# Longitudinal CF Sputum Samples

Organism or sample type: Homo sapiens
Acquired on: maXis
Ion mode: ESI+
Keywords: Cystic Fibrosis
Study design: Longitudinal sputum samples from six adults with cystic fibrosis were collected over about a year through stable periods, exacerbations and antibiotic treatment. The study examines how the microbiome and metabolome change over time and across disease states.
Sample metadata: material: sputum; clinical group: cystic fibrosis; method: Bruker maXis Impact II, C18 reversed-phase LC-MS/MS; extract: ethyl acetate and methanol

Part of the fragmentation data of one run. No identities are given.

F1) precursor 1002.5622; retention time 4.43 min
373.1853 32
414.2293 7
428.2523 15
486.2702 28
487.2709 11
517.2987 12
518.2985 7
543.2905 10
582.3012 9
600.3149 16
630.3779 21
669.3307 19
670.3354 10
687.3431 27
688.3394 10
764.4099 7
772.4349 9
782.4161 63
783.4205 39
784.4190 8
800.4222 24
801.4297 20
816.4515 12
895.4962 11
913.5121 34
914.5164 16
915.5189 7
1002.5615 100

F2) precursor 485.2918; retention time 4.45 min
86.0971 26
118.0879 13
120.0806 46
120.1141 13
132.0984 19
141.1033 14
152.0694 12
169.0961 31
197.1292 36
198.0771 15
199.1794 76
227.1770 29
229.1523 100
231.1090 17
232.1293 26
243.1664 15
244.1058 28
245.1815 14
294.1814 13
316.1642 42
365.2181 41
385.1855 11
413.1792 12
413.2166 12
423.2975 15
430.2051 19
431.1973 17
432.1956 14

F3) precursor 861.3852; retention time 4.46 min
104.0545 11
118.0894 11
230.1533 13
254.1212 12
313.1525 10
372.1757 11
466.7174 10
503.2753 11
525.2623 11
687.6407 11
691.3756 10
714.8671 15
728.3805 10
732.7292 10
764.3798 12
765.3663 11
797.3691 18
829.0101 10
841.4854 10
854.4590 12
857.6252 16
858.1328 12
858.3963 10
858.4999 15
858.9506 17
859.0530 10
859.4728 35
861.3913 100

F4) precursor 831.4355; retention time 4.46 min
86.0938 20
116.0717 31
187.1417 13
216.1010 16
229.1549 23
281.1460 17
323.1693 20
403.1652 21
439.2361 15
592.2324 18
636.3276 14
644.7895 16
702.3545 17
714.3831 23
717.4135 14
729.4004 13
744.4237 13
745.4041 29
752.6163 14
823.3311 19
825.3829 15
828.3431 16
828.3914 17
828.9577 16
829.3784 31
829.4510 16
829.7433 14
831.4297 100

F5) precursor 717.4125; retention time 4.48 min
120.0806 6
215.1385 6
229.1541 14
233.1483 10
243.1336 13
245.1293 9
246.0924 13
246.1398 8
263.1367 9
356.2194 8
358.2155 38
359.1700 15
359.2158 7
360.2118 9
442.2386 5
471.3007 12
472.2552 20
474.3058 7
487.2531 7
517.3358 6
571.3279 18
572.3413 7
600.3462 27
601.3405 12
664.6938 7
714.3732 10
715.3509 8
717.4108 100

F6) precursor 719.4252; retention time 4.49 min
86.0978 13
120.0857 10
229.1590 14
243.1322 14
245.1349 11
246.0910 19
263.1408 13
358.2131 34
359.1733 64
360.1823 14
360.2033 12
440.2842 18
444.2577 10
458.2394 14
471.2990 11
472.2594 57
472.3039 11
473.2588 12
473.2932 11
474.2523 10
543.3283 13
554.3045 16
571.3262 63
572.3325 18
600.3464 10
601.3441 11
717.4090 100
717.7432 92

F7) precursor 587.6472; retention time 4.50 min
121.0822 44
132.1000 28
169.0993 34
186.1264 56
197.0906 43
203.1338 38
213.1611 47
214.1163 100
215.1358 30
229.1180 38
229.1546 55
230.0727 57
245.1269 41
261.1590 34
263.1375 55
276.1360 37
277.1176 35
312.1143 34
326.2329 30
329.1456 97
343.1575 29
397.2106 85
414.2325 30
437.7256 41
517.3066 71
518.3137 35
522.2969 33
581.9818 34

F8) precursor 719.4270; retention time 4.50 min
86.0980 11
229.0660 9
229.1543 53
243.1370 13
246.0907 73
341.2198 18
345.1598 10
358.2112 19
359.1736 96
359.2141 14
360.1772 17
361.1721 10
413.2382 10
440.2834 12
458.2366 16
472.2598 75
473.2643 16
526.3100 13
543.3311 24
554.3030 15
570.3580 17
571.3256 100
572.3278 22
573.3264 11
576.3049 12
717.4116 32
717.7370 34
719.4242 57

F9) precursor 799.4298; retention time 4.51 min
120.0748 20
136.0767 30
228.1341 23
229.1587 24
230.1548 27
232.1323 19
263.1408 53
316.1646 25
370.1795 17
415.2204 60
430.2083 33
506.2190 17
510.2994 17
528.2997 85
529.2969 19
548.2902 25
629.3399 23
639.3355 31
657.3391 100
658.3544 23
744.4265 18
770.3954 22
770.8860 18
796.4299 33
796.9156 16
797.3784 23
797.4302 20
799.4257 44

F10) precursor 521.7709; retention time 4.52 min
103.0538 4
120.0806 100
121.0814 8
129.0974 5
136.0720 4
166.0830 4
211.1413 8
215.1219 7
217.1336 7
219.1567 5
229.1536 5
235.1216 5
243.1631 5
245.1275 14
246.1316 5
249.1216 5
263.1382 21
264.1439 7
267.1341 13
270.1913 7
274.0858 4
279.1156 9
279.1752 4
358.2102 6
389.2845 5
417.2628 14
418.2686 6
512.7640 12

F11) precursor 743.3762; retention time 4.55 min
120.0820 13
136.0750 9
187.1066 13
215.1382 100
216.0938 9
216.1428 10
229.1579 14
298.2172 11
390.1966 11
417.2681 9
429.2369 10
449.7395 10
509.1918 9
525.2971 9
567.3146 9
597.3293 10
597.6090 12
612.8066 12
668.7194 9
671.9662 9
677.3439 9
689.2984 10
689.6606 11
712.0156 13
735.3549 10
740.0291 17
740.3619 13
740.8618 11

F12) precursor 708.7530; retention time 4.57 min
120.0664 22
129.1026 100
186.1225 39
201.1222 23
219.1295 31
229.1175 21
242.1844 17
341.2171 18
342.2024 33
404.2529 45
455.2859 27
498.2757 19
517.3338 51
526.3330 24
577.3116 24
577.8052 20
583.3805 18
620.3633 33
625.3975 31
634.3620 24
635.7131 50
636.0479 33
636.3736 20
669.0714 27
669.4099 24
687.4518 29
690.9022 19
693.3886 17

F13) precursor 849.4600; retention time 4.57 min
159.0918 6
249.1292 8
300.1893 5
429.2727 5
552.2784 7
553.2829 9
558.2346 7
570.7982 7
574.2971 27
575.2983 12
625.3868 6
667.8795 5
687.3699 6
688.3798 8
708.4111 6
725.3896 8
764.8971 6
774.1188 5
791.4218 9
808.0000 17
815.4669 12
817.4741 5
840.9380 9
846.4326 13
846.9528 17
847.1296 6
847.4525 14
849.4579 100

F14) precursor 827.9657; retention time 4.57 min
116.0663 16
169.0961 9
312.1651 10
316.1525 24
387.1849 18
429.2358 17
475.2536 15
500.2780 23
552.3383 11
571.3090 11
614.3378 21
615.3403 15
702.3661 10
703.3483 10
712.8889 15
713.3788 15
714.3834 17
729.3868 34
730.3954 11
743.4156 11
748.9182 16
762.4191 39
762.9258 38
790.7486 10
818.9593 10
825.4469 10
826.4243 17
827.9641 100

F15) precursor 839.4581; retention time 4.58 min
116.0719 17
217.0821 11
229.1547 25
245.1138 11
267.1207 13
279.1683 11
327.1981 11
412.2319 17
440.2138 23
498.2996 10
508.7335 13
539.2789 19
542.2393 14
549.7709 13
570.8188 13
571.3262 15
572.2340 11
577.3044 13
583.3096 12
602.2776 11
605.3038 10
733.6358 11
736.3637 10
769.3628 10
783.9027 11
837.4091 21
837.4826 12
839.4485 100

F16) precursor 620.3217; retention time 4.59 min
124.0750 11
185.1651 11
203.1383 13
207.1139 100
208.1142 18
214.1173 18
215.1394 18
217.1372 18
229.1164 18
235.1075 71
236.1143 18
247.1409 16
263.1056 14
288.2032 29
302.1509 26
334.1756 28
335.1864 11
495.0295 11
503.7754 12
546.2131 13
553.3435 14
555.7800 11
563.2462 18
564.3066 47
565.3145 20
578.8051 12
599.3901 11
615.3290 12

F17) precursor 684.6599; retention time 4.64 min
86.0977 6
102.0556 6
110.0748 6
120.0813 15
129.1031 8
130.0680 5
159.0920 5
166.0878 8
175.0686 5
203.0661 16
227.1734 5
229.1194 5
229.1530 18
245.0796 6
247.1090 100
248.1115 19
249.1099 4
265.1536 4
332.1135 7
342.2123 5
395.2249 4
439.2744 5
441.2676 6
457.2734 7
530.2521 5
557.2604 4
587.5999 5
684.6584 8

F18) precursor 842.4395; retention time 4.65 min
229.1620 6
276.1349 11
277.1394 6
364.1564 6
371.1740 8
389.2144 21
477.2307 19
528.6901 5
536.2905 9
576.3048 23
577.3049 10
578.3093 6
588.3174 5
616.3109 5
646.8264 5
680.3554 5
703.3623 6
704.8699 9
723.3660 13
757.4072 5
757.5952 6
759.8961 13
760.4139 17
760.9266 5
826.3061 5
838.9611 5
840.4480 31
842.4443 100

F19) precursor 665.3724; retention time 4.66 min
120.0854 5
169.0960 5
173.1279 100
174.1284 7
201.1219 37
202.1281 8
212.1049 7
213.0851 8
215.1418 11
233.1652 6
288.1543 10
312.1560 7
428.2867 30
429.2862 10
443.2545 10
445.2410 5
448.7459 6
507.7732 5
579.7964 6
587.3195 5
591.3549 17
592.3586 13
615.8416 6
645.3343 6
645.8242 5
659.0306 6
659.3746 7
665.3702 14

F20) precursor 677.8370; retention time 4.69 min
120.0804 42
132.1053 14
159.0922 13
203.0647 20
226.1125 9
263.1385 100
264.1377 12
272.1548 13
331.1375 9
332.1283 28
333.1244 10
350.1387 17
351.1564 11
417.2451 12
449.2194 12
472.2812 10
503.2670 10
548.2870 9
564.3157 22
577.3027 9
655.3610 11
669.4960 13
669.8182 11
669.8914 9
674.6930 15
675.1097 9
675.3239 9
677.8416 27

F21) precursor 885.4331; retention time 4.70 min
229.1550 27
274.0888 10
284.1348 10
315.1847 10
363.1522 13
448.2463 10
566.8153 10
626.2734 12
668.3378 12
695.3660 10
709.6006 13
725.3704 11
755.8881 10
761.0580 11
796.8920 13
797.3967 11
797.8862 15
801.3338 12
832.4171 12
832.9144 14
843.9042 12
845.8006 11
860.4531 12
864.3477 12
876.4490 11
883.4749 19
883.7327 15
885.4254 100

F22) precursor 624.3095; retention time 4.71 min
120.0842 15
129.1037 6
181.0926 6
185.1654 27
187.1442 36
213.1607 13
215.1395 16
226.1119 7
229.1582 12
233.1548 7
247.1114 100
248.1139 18
249.1086 12
328.1804 5
383.2634 5
414.1801 7
430.7191 9
493.2413 7
496.2402 5
500.2776 6
501.2319 5
529.1981 6
532.8203 5
548.6046 5
576.3254 5
580.7897 6
622.0269 15
622.3538 6

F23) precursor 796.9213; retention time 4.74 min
185.1264 33
217.0823 59
229.1484 46
249.1570 48
328.1965 34
346.1202 80
386.2182 33
407.7411 64
459.2119 97
577.2300 37
601.3082 44
623.8524 33
657.3332 77
658.3387 38
664.3815 43
700.3527 44
702.3822 66
713.8796 100
714.3789 59
714.8723 59
754.4408 38
783.9073 33
787.8998 40
793.4282 52
793.6403 34
794.3930 41
794.4607 64
794.9244 33

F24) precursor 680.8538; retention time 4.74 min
86.0962 16
120.0824 20
166.0852 36
173.0891 26
201.0863 26
203.0656 13
226.1218 40
228.1260 12
229.1542 15
230.1568 13
261.1187 14
279.1649 43
339.1942 34
340.2091 19
343.1959 18
403.1454 12
504.2809 100
505.2834 30
516.2308 37
517.2309 18
541.7709 17
598.8180 22
617.3605 14
629.3041 20
630.3171 13
670.3201 13
677.2556 14
680.8452 15

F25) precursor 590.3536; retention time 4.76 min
86.0943 8
120.0793 10
201.1245 38
202.0802 10
203.1213 8
212.1029 13
215.1390 11
228.1328 9
229.1168 66
230.1293 15
231.1696 8
297.1888 7
325.1867 17
326.1847 11
341.2165 16
342.2044 100
343.1632 8
343.2015 25
349.1441 8
424.2528 8
440.2847 12
441.2729 29
442.2674 68
443.2644 11
492.2441 12
492.3120 10
509.2682 24
555.3608 8

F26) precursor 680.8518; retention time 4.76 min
86.0944 13
120.0804 17
129.1089 12
159.0880 12
187.0692 15
201.0821 22
226.1187 45
229.1508 13
243.1384 13
279.1761 20
280.1693 19
342.1940 19
371.1794 13
403.1388 20
454.2307 13
488.2397 20
504.2829 100
504.3402 12
505.2828 40
516.2320 40
527.3538 12
541.7731 13
551.2352 13
567.3236 23
601.3303 16
612.7311 14
617.3721 13
679.3141 13

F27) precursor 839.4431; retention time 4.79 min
120.0815 55
202.0825 38
219.0976 37
258.1136 25
276.1244 50
347.1574 100
349.1515 81
350.1475 32
431.1914 33
448.2159 92
507.2935 23
611.7892 23
668.8400 25
694.8696 26
703.8602 50
704.3573 77
704.8619 26
732.3657 52
745.3742 27
746.3828 27
762.3854 22
790.3613 31
796.8807 99
797.3948 79
797.9151 29
832.8984 41
837.4172 25
839.4373 83

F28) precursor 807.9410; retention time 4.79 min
120.0784 4
129.0992 5
182.0839 5
189.0899 4
229.1530 100
230.1598 14
243.1691 8
279.1341 4
329.2216 4
482.2203 4
587.7980 8
644.8183 4
671.3375 3
683.3608 4
692.3321 4
693.8683 14
694.3672 18
694.8683 8
700.3187 4
701.7545 5
714.6977 4
748.4456 4
754.3561 4
772.7137 4
805.4259 3
805.9358 5
806.4165 8
807.9349 17

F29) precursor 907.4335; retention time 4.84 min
119.0568 9
204.0852 7
226.0657 8
229.1542 18
249.1596 7
348.1591 9
425.2715 14
487.2375 12
509.7486 9
558.7751 8
584.2816 7
652.9489 7
654.3583 9
682.3515 56
683.3618 20
714.8140 7
733.4102 8
755.8976 7
765.6208 7
787.1548 7
854.4580 16
862.4222 9
892.4997 8
899.4228 7
900.4882 11
904.9709 9
905.8771 7
907.4299 100

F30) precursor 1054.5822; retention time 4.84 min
204.0919 4
235.0930 3
337.1566 3
503.2590 2
518.2969 2
592.1929 2
637.3787 2
638.3289 3
760.4265 12
761.4263 6
800.9818 3
872.9036 4
883.3637 3
922.0122 5
923.0197 3
923.4689 5
923.5568 2
925.8108 3
930.4414 3
953.6743 3
977.4899 2
980.5004 3
994.2587 2
1005.7664 2
1036.4576 4
1043.8409 4
1051.6874 3
1054.5825 100
